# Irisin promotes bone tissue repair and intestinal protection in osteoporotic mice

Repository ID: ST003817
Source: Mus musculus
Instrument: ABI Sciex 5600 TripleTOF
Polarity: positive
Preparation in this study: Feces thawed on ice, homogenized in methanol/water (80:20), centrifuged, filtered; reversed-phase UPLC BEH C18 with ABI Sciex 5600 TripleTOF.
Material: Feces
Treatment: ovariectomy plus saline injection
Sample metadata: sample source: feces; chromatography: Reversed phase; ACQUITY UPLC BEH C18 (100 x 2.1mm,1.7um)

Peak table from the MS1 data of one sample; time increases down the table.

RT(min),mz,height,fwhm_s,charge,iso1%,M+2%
0.21,158.9616,1.0e7,24,-,-,-
0.54,82.0144,5.8e6,2,-,-,-
0.57,183.0504,2.2e6,3,-,-,-
0.58,203.5638,2.3e6,3,2,24,-
0.59,82.5346,3.3e6,8,-,-,-
0.59,244.9472,1.8e6,4,-,-,-
0.60,255.9391,2.5e6,6,-,-,-
0.61,83.0361,6.7e6,3,-,-,-
0.61,151.0280,2.8e6,8,-,-,-
0.61,84.0349,1.9e6,3,-,-,-
0.61,123.0351,1.6e6,9,-,-,-
0.61,151.0259,1.3e6,8,-,-,-
0.61,83.5176,1.3e6,7,-,-,-
0.62,102.9707,4.7e6,8,-,-,-
0.62,82.0113,2.0e6,7,-,-,-
0.62,187.1262,1.3e6,9,-,-,-
0.62,185.0661,1.3e6,4,-,-,-
0.63,99.5316,7.6e6,7,-,-,-
0.63,169.0461,5.3e6,7,1,16,-
0.63,152.0329,3.2e6,8,-,-,-
0.63,119.0494,3.0e6,6,-,-,-
0.63,92.5228,2.9e6,7,-,-,-
0.63,310.9757,2.6e6,7,-,-,-
0.63,426.9539,2.6e6,4,-,-,-
0.63,287.9598,2.2e6,6,-,-,-
0.63,383.9298,2.1e6,6,-,-,-
0.63,402.9367,2.0e6,6,-,-,-
0.63,261.0059,1.8e6,5,-,-,-
0.63,122.0528,1.6e6,5,-,-,-
0.63,226.6340,1.6e6,7,-,-,-
0.63,131.0762,1.5e6,7,-,-,-
0.63,91.0453,1.5e6,9,-,-,-
0.63,153.0605,1.4e6,6,-,-,-
0.63,183.0618,1.4e6,7,-,-,-
0.63,91.5244,1.3e6,8,-,-,-
0.63,202.1315,1.3e6,9,-,-,-
0.63,427.9511,1.2e6,5,-,-,-
0.63,496.9087,1.2e6,5,-,-,-
0.63,166.0648,1.2e6,7,-,-,-
0.63,231.1082,1.2e6,6,-,-,-
